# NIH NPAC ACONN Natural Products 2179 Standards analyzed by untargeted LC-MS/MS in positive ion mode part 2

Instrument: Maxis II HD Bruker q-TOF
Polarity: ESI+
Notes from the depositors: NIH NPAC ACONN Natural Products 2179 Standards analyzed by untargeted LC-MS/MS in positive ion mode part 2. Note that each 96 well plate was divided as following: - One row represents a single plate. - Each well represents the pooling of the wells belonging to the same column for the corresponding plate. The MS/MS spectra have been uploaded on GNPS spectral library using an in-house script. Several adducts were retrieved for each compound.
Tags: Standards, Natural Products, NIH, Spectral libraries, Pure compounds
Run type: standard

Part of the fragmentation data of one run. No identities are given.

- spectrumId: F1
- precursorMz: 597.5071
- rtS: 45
ProductMz	norm. int.
136.9728	90
154.9845	180
170.9577	212
172.9976	92
175.9864	90
245.9335	99
319.9323	83
519.4919	363
528.4974	1000
528.9968	355
529.4988	155
537.5020	136
545.9648	116
565.9716	162

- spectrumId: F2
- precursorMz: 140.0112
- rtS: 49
ProductMz	norm. int.
78.9966	743
80.9920	293
86.0017	101
88.9912	199
90.9900	118
97.0063	1000
99.0046	669
101.9891	100
110.0048	183
113.0181	86
116.9660	92
118.0162	102
124.9648	437
127.9785	106

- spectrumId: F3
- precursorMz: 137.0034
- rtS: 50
ProductMz	norm. int.
72.9371	57
77.9861	155
86.0033	150
86.9924	616
87.9987	87
95.0089	1000
95.9985	608
97.0046	85
100.9842	52
104.0137	353
109.9906	73
116.0054	207
117.0055	50
125.0080	72

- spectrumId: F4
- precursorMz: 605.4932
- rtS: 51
ProductMz	norm. int.
152.9466	614
155.9349	214
170.9580	1000
171.9612	64
188.9680	194
247.9327	101
536.4857	66
545.4894	744
545.9825	201
546.4938	65
565.9542	64
566.4844	121
575.4930	147
575.9888	75

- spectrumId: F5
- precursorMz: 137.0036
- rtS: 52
ProductMz	norm. int.
75.0431	62
76.9974	155
77.9871	402
78.0145	98
79.0333	61
85.9479	68
86.0027	246
86.9923	1000
95.0080	858
95.9983	625
97.0037	61
104.0140	511
116.0067	135
125.0106	130

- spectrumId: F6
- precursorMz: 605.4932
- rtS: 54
ProductMz	norm. int.
137.9231	96
152.9484	521
155.9340	245
168.9635	85
170.9571	1000
173.9446	124
188.9690	147
247.9365	86
536.4813	96
545.4879	896
545.9892	198
546.4899	100
565.9684	129
575.4928	206

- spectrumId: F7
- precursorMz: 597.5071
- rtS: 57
ProductMz	norm. int.
95.0112	216
154.9844	172
170.9600	202
175.9881	104
451.4976	89
498.5037	208
498.5815	82
498.9961	84
507.9997	101
519.4904	162
528.4998	1000
528.7490	132
529.0049	291
537.5020	191

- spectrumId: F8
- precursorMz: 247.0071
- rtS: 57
ProductMz	norm. int.
90.9039	131
109.9785	85
124.9994	206
140.9970	233
143.0129	458
143.9826	344
153.8936	230
159.0076	1000
168.9179	217
168.9907	354
171.9048	399
186.9289	553
187.0014	821
189.9165	92

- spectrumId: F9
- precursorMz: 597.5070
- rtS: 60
ProductMz	norm. int.
136.9564	85
172.9946	101
247.9314	105
321.9412	68
434.8416	85
507.5089	66
519.4899	244
519.9901	76
528.4961	1000
528.9896	208
529.4994	70
537.5013	156
537.5387	91
538.0003	83

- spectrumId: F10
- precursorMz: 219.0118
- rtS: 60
ProductMz	norm. int.
72.9907	48
97.0064	40
99.0035	47
122.9861	85
125.9720	75
140.9969	177
143.9841	331
145.9834	44
159.0063	1000
219.0108	106

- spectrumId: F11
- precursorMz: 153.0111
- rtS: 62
ProductMz	norm. int.
78.9964	389
90.9484	183
97.0078	1000
101.0136	168
104.9939	163
108.9879	149
109.0105	259
110.0184	346
122.9740	153
123.0083	480
139.0000	193
140.9804	427
141.0164	407
141.9868	241

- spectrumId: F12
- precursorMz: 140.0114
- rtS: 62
ProductMz	norm. int.
78.9964	246
79.0223	99
81.9842	117
88.9908	139
97.0075	1000
99.0038	421
110.0095	71
119.0154	151
122.9676	146
123.9691	68
124.9640	237
125.0000	50
126.9787	108
127.9542	127

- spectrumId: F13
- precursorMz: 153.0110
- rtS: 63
ProductMz	norm. int.
78.9958	152
79.0209	201
97.0070	1000
101.0141	393
104.9964	144
109.0106	104
110.0193	91
115.0171	71
118.0170	140
122.9701	72
140.9771	145
141.0160	219
141.9863	107
150.9655	96

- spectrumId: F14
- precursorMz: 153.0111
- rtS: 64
ProductMz	norm. int.
78.9975	440
88.9913	85
90.9785	108
92.0091	79
97.0076	1000
101.0137	158
104.9934	81
108.9905	147
110.0183	220
118.0145	174
123.0048	161
139.0000	97
141.0166	504
141.9889	95

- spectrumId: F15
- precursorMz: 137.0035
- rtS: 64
ProductMz	norm. int.
77.0003	165
77.9883	421
86.0039	324
86.9927	1000
91.0549	96
95.0091	931
95.9988	683
97.0051	218
99.0073	72
100.9807	63
104.0140	561
116.0025	427
116.9971	80
122.0117	128

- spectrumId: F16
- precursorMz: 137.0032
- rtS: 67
ProductMz	norm. int.
69.9856	100
76.9978	134
77.9881	59
86.0023	390
86.9916	773
87.9980	179
95.0092	897
95.9988	1000
104.0143	265
105.0170	68
108.0112	91
116.0056	81
123.0465	56
125.0118	195

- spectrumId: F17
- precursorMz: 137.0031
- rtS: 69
ProductMz	norm. int.
77.9860	137
86.0043	209
86.9936	1000
87.9279	82
91.0707	80
95.0096	823
95.9999	609
97.0039	69
104.0133	455
104.0351	66
105.0005	108
116.9943	94
118.9482	76
125.0130	117

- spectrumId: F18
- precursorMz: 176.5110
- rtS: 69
ProductMz	norm. int.
76.9983	79
77.9876	43
86.0035	313
86.9935	93
95.0090	1000
96.0011	162
104.0139	448
107.0012	42
116.0055	273
125.0105	108
146.0071	162

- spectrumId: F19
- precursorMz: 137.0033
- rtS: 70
ProductMz	norm. int.
76.9982	116
77.9447	70
77.9874	117
78.9926	98
86.0034	201
86.9946	466
87.9980	140
95.0086	1000
95.9982	658
97.0059	118
99.0067	57
102.9509	95
104.0133	380
116.0067	178

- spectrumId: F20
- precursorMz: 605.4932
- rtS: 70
ProductMz	norm. int.
137.9241	127
152.9479	581
153.9411	64
155.9342	186
170.9569	1000
173.9412	72
188.9686	195
247.9345	113
321.9279	94
536.4836	91
545.4874	702
545.9910	183
565.9609	84
575.4883	166

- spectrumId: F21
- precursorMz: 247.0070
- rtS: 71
ProductMz	norm. int.
125.0013	327
125.9725	95
140.9969	139
143.0119	472
143.9834	309
153.8935	247
159.0071	1000
168.9196	103
168.9912	314
171.9047	240
186.9278	288
187.0015	506
189.9137	132
204.9373	156

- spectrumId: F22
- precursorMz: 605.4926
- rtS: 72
ProductMz	norm. int.
152.9475	592
154.9444	64
155.9337	254
170.9579	1000
188.9680	163
247.9345	86
321.9307	117
527.4813	75
544.4952	62
545.4870	871
545.9891	215
546.4844	112
566.4868	57
575.4880	169

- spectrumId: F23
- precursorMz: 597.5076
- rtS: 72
ProductMz	norm. int.
155.9347	67
170.9577	296
442.4880	109
451.4869	153
454.9445	76
472.4982	76
507.5061	93
519.4952	398
520.0079	101
528.4953	1000
528.9976	299
537.5057	90
545.4807	70
565.9658	111

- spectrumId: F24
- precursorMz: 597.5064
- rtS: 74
ProductMz	norm. int.
95.0078	80
152.9481	71
154.9880	108
170.9604	100
249.0055	68
442.4860	57
451.4880	57
507.5199	69
519.4910	197
528.4984	1000
529.0038	83
537.4940	75
545.4803	62
565.9603	99

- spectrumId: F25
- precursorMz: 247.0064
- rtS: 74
ProductMz	norm. int.
90.9040	215
125.0018	219
140.9954	198
141.0170	69
143.0110	349
143.9842	408
153.8941	209
159.0074	1000
168.9211	218
168.9909	506
171.9036	520
186.9283	450
187.0012	642
189.9150	89

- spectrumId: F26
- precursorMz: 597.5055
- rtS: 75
ProductMz	norm. int.
136.9750	241
154.9863	151
170.9585	164
172.9964	119
321.9265	94
442.4912	136
498.4882	151
507.4985	158
519.4958	356
528.4999	1000
529.0012	231
529.4975	109
537.4987	124
565.9581	96

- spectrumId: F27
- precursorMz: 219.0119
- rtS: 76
ProductMz	norm. int.
78.9976	67
79.0207	75
97.0033	115
99.0026	190
117.0176	79
122.9846	64
125.9689	51
134.9577	56
140.9959	161
143.9836	616
145.9821	45
152.9678	145
159.0062	1000
219.0106	210

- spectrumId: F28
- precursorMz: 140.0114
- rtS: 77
ProductMz	norm. int.
78.9957	588
79.0208	138
80.9903	213
97.0068	1000
97.9954	204
99.0014	385
116.9653	195
122.9694	135
124.9676	476
125.9730	198
126.9619	404
129.9542	190

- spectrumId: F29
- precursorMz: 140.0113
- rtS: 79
ProductMz	norm. int.
79.0205	219
80.9922	560
92.9901	146
94.9729	169
97.0079	1000
99.0014	110
100.9941	194
101.9922	521
104.9981	184
110.0098	296
121.9977	139
122.9846	158
124.9625	195
125.9725	230

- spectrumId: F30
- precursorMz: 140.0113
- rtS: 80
ProductMz	norm. int.
74.9866	126
76.9632	144
78.9800	103
78.9998	173
88.9936	134
97.0085	1000
99.0026	698
108.0105	114
110.0103	120
115.0186	243
118.9957	161
125.0048	166
125.9526	105
137.9476	171

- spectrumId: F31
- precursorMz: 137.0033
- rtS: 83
ProductMz	norm. int.
76.9996	48
77.9897	70
78.0066	45
86.0033	296
86.9927	1000
87.9269	102
87.9752	47
87.9994	113
95.0079	692
95.9992	486
97.0051	58
104.0130	461
116.0057	109
118.9926	66

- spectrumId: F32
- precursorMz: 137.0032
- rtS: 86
ProductMz	norm. int.
77.9883	382
79.0309	63
86.0035	352
86.9921	763
95.0084	907
95.9991	1000
97.0032	246
99.9996	64
102.9845	90
104.0139	422
106.9988	72
107.9899	66
116.0098	224
116.1273	62

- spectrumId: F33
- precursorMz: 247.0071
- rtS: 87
ProductMz	norm. int.
90.9037	173
123.0039	67
125.0006	208
140.9962	260
143.0128	574
143.9817	312
153.8938	121
159.0070	1000
168.9207	124
168.9943	397
171.9042	398
186.9295	531
187.0028	625
189.9158	128

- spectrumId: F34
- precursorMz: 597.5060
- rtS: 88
ProductMz	norm. int.
136.9747	97
150.9536	86
152.9453	188
154.9917	124
451.4968	93
507.5037	159
519.4919	233
519.9913	196
528.5002	1000
529.0011	267
537.5003	238
545.4736	112
545.9780	103
565.9760	278

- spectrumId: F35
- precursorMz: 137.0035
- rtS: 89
ProductMz	norm. int.
72.9374	78
76.9928	67
77.9855	102
86.0038	210
86.9941	1000
88.0015	99
95.0090	756
95.9968	710
97.0059	124
99.0063	67
100.9929	79
103.9969	95
104.0140	490
109.9897	115

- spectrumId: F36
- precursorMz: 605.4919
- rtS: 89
ProductMz	norm. int.
137.9212	185
152.9475	503
155.9351	269
170.9582	1000
173.9464	81
188.9684	287
247.9315	148
536.4805	95
545.4892	844
545.9898	216
546.4844	119
565.9606	112
566.4851	142
575.4894	182

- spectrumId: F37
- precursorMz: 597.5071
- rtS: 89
ProductMz	norm. int.
154.9856	67
170.9598	65
172.9928	96
247.9302	73
321.9228	81
451.9977	97
519.4980	88
528.4969	1000
528.9995	160
529.4873	88
537.4970	140
545.9531	62
545.9903	74
565.9593	60

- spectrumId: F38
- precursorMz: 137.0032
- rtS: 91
ProductMz	norm. int.
78.9948	143
86.0031	120
86.9937	660
87.9973	123
94.9891	182
95.0090	855
95.9819	239
95.9998	1000
104.0093	209
107.0041	308
109.0007	125
116.0043	440
118.9466	153
125.0099	212

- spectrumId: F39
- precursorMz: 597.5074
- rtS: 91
ProductMz	norm. int.
170.9608	90
380.9257	61
472.4873	62
498.4960	78
507.5017	74
519.4201	60
519.4872	187
520.4968	89
528.4967	1000
528.9960	278
530.5013	67
537.4952	129
545.4810	60
565.9667	72

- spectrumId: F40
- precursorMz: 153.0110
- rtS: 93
ProductMz	norm. int.
78.9975	321
90.9795	603
97.0091	1000
101.0147	561
104.9596	199
104.9956	358
109.0101	198
110.0199	569
118.0152	452
123.0041	296
123.9795	221
140.9791	591
141.0158	819
141.9846	267

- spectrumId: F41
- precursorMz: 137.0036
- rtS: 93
ProductMz	norm. int.
69.9875	84
78.8821	116
86.0055	268
86.9926	523
87.9920	55
90.9442	45
95.0087	1000
95.9986	713
96.9966	58
104.0134	469
108.0127	119
113.0198	62
116.0045	286
116.9918	43

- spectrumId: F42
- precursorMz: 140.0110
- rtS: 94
ProductMz	norm. int.
78.9993	402
79.0198	141
80.9905	220
88.9929	220
90.9849	137
93.9599	172
97.0079	1000
99.0029	992
110.0063	837
111.9606	265
113.0156	152
122.9796	134
124.9668	542
125.9764	171

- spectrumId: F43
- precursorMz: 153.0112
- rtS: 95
ProductMz	norm. int.
78.9956	285
90.9792	93
97.0067	1000
101.0145	124
102.0100	97
104.9951	158
108.9896	105
109.0124	84
110.0182	167
118.0151	76
138.9998	83
140.9783	204
141.0161	154
141.9864	153

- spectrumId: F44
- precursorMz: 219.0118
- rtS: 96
ProductMz	norm. int.
97.0022	72
99.0009	65
117.0179	59
122.9861	68
134.9592	210
139.0010	62
140.9944	175
143.9278	52
143.9837	160
158.9535	57
159.0074	1000
161.9988	76
200.9995	85
219.0156	199

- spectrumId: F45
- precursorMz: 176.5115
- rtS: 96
ProductMz	norm. int.
76.9973	63
77.9888	45
86.0030	292
86.9921	104
95.0093	1000
96.0003	112
104.0142	393
107.0009	44
116.0060	283
125.0112	174
146.0081	181

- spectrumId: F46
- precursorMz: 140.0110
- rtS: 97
ProductMz	norm. int.
76.9641	210
88.9908	212
93.9792	375
97.0068	816
99.0026	1000
101.9930	466
106.9621	186
110.0096	442
112.9792	213
118.0135	284
119.0149	294
122.9697	423
124.9645	648
125.0003	688

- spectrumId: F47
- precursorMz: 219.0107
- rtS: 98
ProductMz	norm. int.
97.0062	70
99.0052	47
122.9837	46
134.9557	46
140.9937	149
141.9906	48
143.9318	43
143.9851	280
157.0070	85
158.9586	53
159.0070	1000
168.9365	59
200.9954	43

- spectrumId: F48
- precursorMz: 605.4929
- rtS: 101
ProductMz	norm. int.
152.9463	555
155.9350	155
168.9618	69
170.9580	926
171.9568	124
172.9514	77
173.9477	87
188.9676	152
247.9333	99
545.4909	1000
545.9938	120
566.4850	154
575.4932	149
576.4861	70

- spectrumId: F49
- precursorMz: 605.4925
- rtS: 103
ProductMz	norm. int.
137.9219	81
152.9468	432
155.9344	274
168.9655	107
170.9580	873
173.9478	84
188.9702	117
247.9354	81
321.9227	63
545.4885	1000
545.9915	231
546.4947	102
565.9620	75
575.4873	118

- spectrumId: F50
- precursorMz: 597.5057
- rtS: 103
ProductMz	norm. int.
95.0115	129
136.9742	98
170.9627	118
395.4770	78
451.4931	86
498.4993	167
507.5016	86
519.4950	173
528.4943	1000
529.0016	227
537.4988	355
545.9562	83
565.9679	107
566.9617	86

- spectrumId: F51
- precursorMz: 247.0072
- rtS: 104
ProductMz	norm. int.
90.9014	185
125.0005	101
140.9978	258
143.0120	742
143.9837	253
153.8930	371
159.0066	1000
168.9163	258
168.9932	484
171.9057	356
171.9769	74
186.9270	720
187.0018	867
188.9315	115

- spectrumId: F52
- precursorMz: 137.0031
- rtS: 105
ProductMz	norm. int.
71.0082	86
73.9824	59
77.9888	63
78.9860	109
80.0124	66
86.0032	314
86.9935	712
87.9961	71
95.0094	1000
95.9989	623
96.9827	56
97.0047	201
99.0061	110
104.0125	452

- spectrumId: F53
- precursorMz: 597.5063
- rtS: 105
ProductMz	norm. int.
136.9765	61
152.9439	91
170.9596	104
172.9942	76
185.9510	67
395.4834	78
442.4861	107
451.4946	158
519.4877	323
528.4988	1000
528.7184	53
529.0094	91
537.5054	93
565.9681	110

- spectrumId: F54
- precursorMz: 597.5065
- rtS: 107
ProductMz	norm. int.
136.9709	64
154.9837	66
172.9958	57
404.4921	52
451.4936	70
453.9422	43
507.5019	114
519.5005	235
528.4995	1000
528.9972	210
529.4974	112
537.4969	96
545.4922	86
565.9556	102

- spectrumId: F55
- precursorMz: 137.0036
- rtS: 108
ProductMz	norm. int.
76.9993	97
77.9887	258
86.0032	367
86.9930	1000
87.9993	133
91.9824	61
95.0087	873
95.9981	728
97.0028	106
100.9909	63
104.0134	723
116.0052	154
116.9987	61
125.0080	131

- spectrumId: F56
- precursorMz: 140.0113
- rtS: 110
ProductMz	norm. int.
78.9736	270
80.9930	323
88.9923	388
97.0069	978
99.0058	1000
104.9534	334
110.0098	667
117.0250	218
119.0132	218
122.9609	274
124.8958	295
125.0018	628
126.9778	225
133.0031	332

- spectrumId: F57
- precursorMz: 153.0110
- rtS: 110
ProductMz	norm. int.
78.9968	332
90.9808	97
97.0078	1000
101.0124	131
104.9953	119
106.9752	65
108.9866	82
110.0177	80
118.0171	83
122.9701	63
123.0078	188
139.0025	100
140.9818	195
141.0160	248

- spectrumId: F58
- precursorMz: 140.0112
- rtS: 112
ProductMz	norm. int.
78.9989	157
79.0218	161
88.9934	246
97.0063	1000
98.9727	134
99.0028	717
104.9685	98
106.9536	130
118.0169	161
119.0134	117
124.9653	278
125.9703	155
126.9991	177
136.9523	97

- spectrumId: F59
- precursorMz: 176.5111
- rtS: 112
ProductMz	norm. int.
76.9985	73
77.9866	73
86.0033	340
86.9933	118
95.0093	1000
96.0030	125
104.0141	467
106.9995	46
116.0054	267
125.0111	159
146.0068	147

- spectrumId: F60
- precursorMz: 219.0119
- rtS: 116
ProductMz	norm. int.
79.0213	48
97.0095	95
99.0034	132
122.9868	45
125.9746	90
140.9964	179
143.9333	53
143.9820	330
158.9548	104
159.0075	1000
203.9699	41
203.9950	65
219.0106	105

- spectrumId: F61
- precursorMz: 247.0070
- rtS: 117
ProductMz	norm. int.
90.9029	114
125.0018	190
140.9954	193
143.0127	487
143.9830	253
153.8945	164
159.0073	1000
168.9171	204
168.9939	241
171.9051	302
186.9294	644
187.0011	686
189.9138	125
204.9390	51

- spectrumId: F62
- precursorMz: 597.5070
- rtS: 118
ProductMz	norm. int.
95.0079	96
136.9730	72
154.9848	97
170.9574	132
172.9949	201
175.9876	70
451.4993	75
452.0022	81
498.4881	69
519.4958	305
528.4958	1000
529.0010	253
529.4942	83
565.9666	173

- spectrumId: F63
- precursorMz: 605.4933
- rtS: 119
ProductMz	norm. int.
137.9219	116
150.9511	89
152.9467	567
155.9336	429
170.9571	1000
188.9666	174
247.9312	88
321.9316	91
536.4799	144
545.4888	918
545.9909	296
565.9583	103
566.4774	103
575.4968	192

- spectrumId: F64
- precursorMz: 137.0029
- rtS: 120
ProductMz	norm. int.
77.9872	185
86.0024	229
86.9925	1000
87.9283	73
87.9958	137
95.0086	825
95.9988	820
97.0111	47
99.0036	43
99.9958	45
104.0139	509
116.0072	82
125.0066	90

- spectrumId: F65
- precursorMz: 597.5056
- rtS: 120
ProductMz	norm. int.
136.9738	94
154.9829	94
170.9536	73
172.9958	73
442.4884	64
451.4982	102
472.4856	89
507.4973	135
519.4927	242
528.4947	1000
528.9968	121
529.4970	83
537.5110	76
545.9725	83

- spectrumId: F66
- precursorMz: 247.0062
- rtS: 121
ProductMz	norm. int.
90.9031	146
125.0003	172
140.9964	155
143.0110	341
143.9833	244
153.8953	263
159.0079	1000
168.9173	256
168.9906	295
171.9059	413
186.9286	590
187.0020	539
189.9154	117
204.9375	85

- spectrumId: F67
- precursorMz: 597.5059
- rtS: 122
ProductMz	norm. int.
136.9753	128
154.9849	121
170.9599	107
321.9232	146
451.4861	164
481.4933	82
498.4871	175
519.4945	270
528.4960	1000
528.9992	304
537.4994	151
545.9565	88
546.0078	77
565.9718	110

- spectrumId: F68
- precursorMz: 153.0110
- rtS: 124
ProductMz	norm. int.
78.9964	394
97.0069	1000
101.0132	214
104.9957	81
106.9726	111
109.0103	174
110.0182	346
118.0190	156
122.9691	101
123.0085	314
138.9996	84
140.9796	377
141.0169	298
141.9877	120

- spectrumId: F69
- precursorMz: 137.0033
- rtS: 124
ProductMz	norm. int.
76.9988	79
77.9880	375
78.9999	66
86.0023	523
86.9923	818
87.9955	145
95.0090	942
95.9985	1000
99.0020	49
104.0140	448
106.9226	50
114.9868	53
116.0042	118
125.0117	76

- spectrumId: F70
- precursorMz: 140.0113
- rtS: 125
ProductMz	norm. int.
78.9929	158
80.9928	132
86.9926	57
88.9786	69
97.0080	1000
99.0030	158
108.9684	73
109.9815	60
110.9992	48
111.9854	52
119.0160	76
122.9771	58
124.9673	60
125.9742	199

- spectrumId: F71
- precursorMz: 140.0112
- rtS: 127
ProductMz	norm. int.
78.9955	108
80.9916	84
97.0078	1000
98.0088	52
99.0034	749
106.9929	54
108.9708	89
115.0194	75
117.0143	184
119.0131	105
119.9874	60
122.9892	68
124.9636	325
125.0044	97

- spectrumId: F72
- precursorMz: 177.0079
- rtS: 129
ProductMz	norm. int.
86.0027	321
86.9987	175
91.0553	60
95.0087	1000
96.0061	244
97.0061	126
104.0138	504
105.0118	85
116.0062	234
117.0029	126
117.9988	65
125.0108	142
126.0081	76
146.0072	54

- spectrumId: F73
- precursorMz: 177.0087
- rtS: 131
ProductMz	norm. int.
86.0039	356
86.9956	144
87.9970	68
95.0091	1000
96.0059	362
97.0038	127
104.0140	379
105.0146	80
116.0059	180
117.0028	109
118.0000	63
126.0083	74
146.0076	70
147.0062	78

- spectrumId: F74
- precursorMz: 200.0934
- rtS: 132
ProductMz	norm. int.
80.0508	86
81.0573	97
82.0397	119
82.0674	77
107.0355	70
110.0608	77
118.9778	62
138.0560	64
139.9769	113
154.0873	217
166.0472	95
167.0602	126
182.0820	1000
183.0858	64

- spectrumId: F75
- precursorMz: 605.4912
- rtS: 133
ProductMz	norm. int.
137.9210	82
152.9473	356
155.9359	140
170.9282	96
170.9591	1000
171.9606	118
188.9730	154
247.9326	132
489.4859	80
545.4851	648
545.9725	167
546.4895	92
565.9736	135
575.4869	129

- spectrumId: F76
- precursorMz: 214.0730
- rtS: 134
ProductMz	norm. int.
83.0125	152
86.0029	240
95.0098	1000
104.0150	652
112.0765	98
113.0600	871
116.0061	187
125.0098	146
140.0731	181
141.0538	505
146.0077	121
168.0679	68
186.0746	289
214.0694	76

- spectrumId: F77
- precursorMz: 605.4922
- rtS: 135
ProductMz	norm. int.
137.9244	128
152.9459	253
153.9478	68
170.9581	1000
171.9580	68
188.9671	126
247.9342	183
321.9295	91
543.9742	96
545.4855	865
545.9849	155
546.4987	83
565.9553	79
575.4899	187

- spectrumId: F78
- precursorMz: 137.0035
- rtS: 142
ProductMz	norm. int.
76.9976	118
77.9871	118
86.0022	167
86.9933	832
87.9298	101
95.0092	1000
95.9976	907
97.0057	71
99.0086	74
104.0140	328
107.9894	73
116.0063	182
118.9902	81
125.0146	210

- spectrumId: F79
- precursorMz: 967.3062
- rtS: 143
ProductMz	norm. int.
203.0530	114
315.0857	294
316.0880	44
333.0954	91
495.1499	1000
496.1519	162

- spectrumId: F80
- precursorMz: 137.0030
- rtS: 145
ProductMz	norm. int.
71.0057	66
73.9797	71
76.9994	85
77.9881	99
78.0146	82
86.0020	360
86.9924	573
88.0001	73
91.9802	69
95.0084	1000
95.9979	350
104.0132	660
116.0074	190
125.0111	151

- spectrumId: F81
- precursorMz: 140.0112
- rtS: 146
ProductMz	norm. int.
78.9962	696
80.9978	300
88.9898	346
91.9771	160
95.0055	179
97.0083	1000
98.0536	224
99.0037	668
101.9939	161
102.9845	159
110.0079	163
115.0182	132
117.0146	248
124.9653	818

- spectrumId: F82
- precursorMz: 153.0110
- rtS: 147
ProductMz	norm. int.
74.9324	118
78.9962	519
79.0198	87
97.0079	1000
101.0146	192
104.9946	279
108.9597	124
109.0118	191
115.0182	121
118.0200	92
123.0073	155
140.9804	478
141.0167	342
141.9876	226

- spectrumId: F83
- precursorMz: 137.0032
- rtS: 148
ProductMz	norm. int.
77.9872	438
78.9929	47
86.0037	359
86.9941	817
94.9803	42
95.0089	1000
95.9982	771
97.0023	123
104.0121	342
107.9882	51
108.0067	45
116.0049	177
125.0122	40

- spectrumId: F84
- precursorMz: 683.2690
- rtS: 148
ProductMz	norm. int.
315.0959	56
333.1093	155
348.1290	55
361.1046	51
363.1547	227
364.1599	49
391.1518	1000
392.1562	174

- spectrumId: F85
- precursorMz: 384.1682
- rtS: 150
ProductMz	norm. int.
162.0564	180
176.0703	64
180.0660	227
181.0758	82
190.0557	64
196.0981	222
208.0607	56
223.0822	51
238.1084	1000
239.1118	145

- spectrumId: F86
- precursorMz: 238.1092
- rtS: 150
ProductMz	norm. int.
122.0947	146
133.0282	154
134.0630	267
145.9324	224
148.0444	230
159.0707	178
162.0557	317
163.9454	349
192.9653	447
193.0322	160
196.1037	384
205.0724	232
222.0868	143
238.1100	1000

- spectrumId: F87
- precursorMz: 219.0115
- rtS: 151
ProductMz	norm. int.
80.9933	42
107.9625	45
113.9818	40
120.9399	40
122.9868	45
140.9971	268
142.9780	64
143.9303	69
143.9821	111
152.9694	50
157.0100	48
159.0076	1000
160.0116	72
219.0087	88

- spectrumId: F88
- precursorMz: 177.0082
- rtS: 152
ProductMz	norm. int.
86.0034	311
86.9922	161
95.0088	1000
96.0049	363
97.0049	129
104.0136	467
105.0115	119
116.0055	155
117.0039	244
118.0013	91
125.0088	124
126.0098	69
146.0076	100
147.0050	100

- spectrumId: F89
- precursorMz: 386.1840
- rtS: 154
ProductMz	norm. int.
164.0694	62
168.0662	58
182.0818	276
225.0993	73
240.1248	1000
241.1287	131

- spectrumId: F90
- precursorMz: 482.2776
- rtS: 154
ProductMz	norm. int.
95.0859	82
168.0639	85
182.0833	146
183.0538	221
183.0850	101
198.0767	1000
199.0774	137
224.1278	88
252.1260	156
338.1595	68
421.2434	74
423.2520	160
464.2662	142
482.2725	590

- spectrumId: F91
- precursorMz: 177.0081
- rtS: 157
ProductMz	norm. int.
86.0035	340
86.9974	102
87.9970	67
95.0085	1000
96.0064	209
97.0032	91
104.0140	482
105.0120	69
108.9933	66
116.0056	199
117.0040	115
118.0002	109
125.0099	83
147.0062	80
